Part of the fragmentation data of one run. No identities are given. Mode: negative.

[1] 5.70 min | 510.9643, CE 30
strong (>30%): 431.006

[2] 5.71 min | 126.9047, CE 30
strong (>30%): 126.905

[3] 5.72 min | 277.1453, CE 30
strong (>30%): 205.162

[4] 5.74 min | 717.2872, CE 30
strong (>30%): 555.262 173.046

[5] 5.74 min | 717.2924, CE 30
strong (>30%): 555.262

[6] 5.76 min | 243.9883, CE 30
strong (>30%): 242.022 214.022

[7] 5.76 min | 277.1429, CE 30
strong (>30%): 205.160

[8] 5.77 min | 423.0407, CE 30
strong (>30%): 328.061 313.039

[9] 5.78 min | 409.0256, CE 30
strong (>30%): 314.042

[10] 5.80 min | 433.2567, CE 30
strong (>30%): 145.030 163.039
medium (5-30%): 117.034

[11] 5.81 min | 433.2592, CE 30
strong (>30%): 145.029

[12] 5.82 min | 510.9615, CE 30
strong (>30%): 431.006
medium (5-30%): 313.478

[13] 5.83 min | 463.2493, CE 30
strong (>30%): 295.228

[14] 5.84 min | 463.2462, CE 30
strong (>30%): 295.227

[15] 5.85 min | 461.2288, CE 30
strong (>30%): 293.211

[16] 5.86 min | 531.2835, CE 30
strong (>30%): 249.186

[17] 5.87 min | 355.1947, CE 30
strong (>30%): 199.006 355.193

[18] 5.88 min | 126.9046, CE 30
strong (>30%): 126.904

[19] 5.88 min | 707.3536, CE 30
strong (>30%): 397.137
medium (5-30%): 143.033

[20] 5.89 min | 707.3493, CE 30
strong (>30%): 397.137 263.204
medium (5-30%): 235.082

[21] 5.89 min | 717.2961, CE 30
strong (>30%): 555.259 353.091 518.097

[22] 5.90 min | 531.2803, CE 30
strong (>30%): 249.188 253.095

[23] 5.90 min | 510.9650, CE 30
strong (>30%): 431.005 415.984

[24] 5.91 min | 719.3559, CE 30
strong (>30%): 397.139 275.201
medium (5-30%): 415.147

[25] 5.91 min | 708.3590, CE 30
strong (>30%): 398.138

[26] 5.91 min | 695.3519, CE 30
strong (>30%): 397.136
medium (5-30%): 305.309

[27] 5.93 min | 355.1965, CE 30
strong (>30%): 355.192 199.007

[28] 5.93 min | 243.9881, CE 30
strong (>30%): 154.284

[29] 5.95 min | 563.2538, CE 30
strong (>30%): 563.256
medium (5-30%): 225.007 421.023

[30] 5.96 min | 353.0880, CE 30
strong (>30%): 191.055

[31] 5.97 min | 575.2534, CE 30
strong (>30%): 575.253
medium (5-30%): 225.008

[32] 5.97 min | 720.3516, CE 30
strong (>30%): 275.203 397.138

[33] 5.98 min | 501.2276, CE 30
strong (>30%): 174.014

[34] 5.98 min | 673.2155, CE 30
strong (>30%): 673.221

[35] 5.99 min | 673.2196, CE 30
strong (>30%): 673.215

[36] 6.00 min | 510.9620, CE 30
strong (>30%): 431.005
medium (5-30%): 241.900 313.036

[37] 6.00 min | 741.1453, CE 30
strong (>30%): 165.018 121.029

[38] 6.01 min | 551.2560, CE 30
strong (>30%): 551.253 225.009

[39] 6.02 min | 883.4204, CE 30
strong (>30%): 559.190 577.196
medium (5-30%): 837.417 397.142 379.127 494.922

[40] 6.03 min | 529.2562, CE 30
strong (>30%): 461.255
medium (5-30%): 429.232 175.043

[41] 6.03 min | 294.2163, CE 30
strong (>30%): 119.737

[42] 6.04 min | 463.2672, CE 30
strong (>30%): 463.268 135.045 179.033 134.037 161.027

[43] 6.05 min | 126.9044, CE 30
strong (>30%): 126.905

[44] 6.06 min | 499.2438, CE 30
strong (>30%): 463.273
medium (5-30%): 431.239 461.249 175.040

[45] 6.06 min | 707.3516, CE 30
strong (>30%): 397.136 263.201

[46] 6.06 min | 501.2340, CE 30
strong (>30%): 463.269

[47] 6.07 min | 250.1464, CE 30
strong (>30%): 250.145

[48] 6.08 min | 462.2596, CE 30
strong (>30%): 462.258 162.028 430.234 135.044
medium (5-30%): 193.053 161.026 175.036 426.872

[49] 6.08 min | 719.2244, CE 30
strong (>30%): 614.203 397.134 415.148
medium (5-30%): 275.203 615.217 511.161 527.155

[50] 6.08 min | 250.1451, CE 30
strong (>30%): 250.144
medium (5-30%): 207.103

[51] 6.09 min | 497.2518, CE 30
strong (>30%): 269.213 461.256

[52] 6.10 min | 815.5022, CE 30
strong (>30%): 815.502

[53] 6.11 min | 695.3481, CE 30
strong (>30%): 397.137 251.205
medium (5-30%): 477.022

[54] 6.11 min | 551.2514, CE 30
strong (>30%): 551.255
medium (5-30%): 225.008

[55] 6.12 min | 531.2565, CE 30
strong (>30%): 463.270 461.253
medium (5-30%): 175.040 518.803

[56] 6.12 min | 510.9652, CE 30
strong (>30%): 431.005
medium (5-30%): 313.036

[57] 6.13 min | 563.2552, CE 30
strong (>30%): 563.253

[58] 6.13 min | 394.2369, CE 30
strong (>30%): 353.893

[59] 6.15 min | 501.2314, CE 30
strong (>30%): 463.271
medium (5-30%): 213.180

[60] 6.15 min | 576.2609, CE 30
strong (>30%): 576.260

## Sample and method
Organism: Ipomoea batatas
MS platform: Shimadzu LCMS-9030
Strain: Atacama
Extract: 80% methanol
Method: reversed-phase C18, negative mode, Shimadzu LCMS-9030 qTOF
Material: leaves
This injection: chromatography: Reversed phase; Shim pack Velox C18 (100 x 2.1 mm, 2.7 um)
Dataset: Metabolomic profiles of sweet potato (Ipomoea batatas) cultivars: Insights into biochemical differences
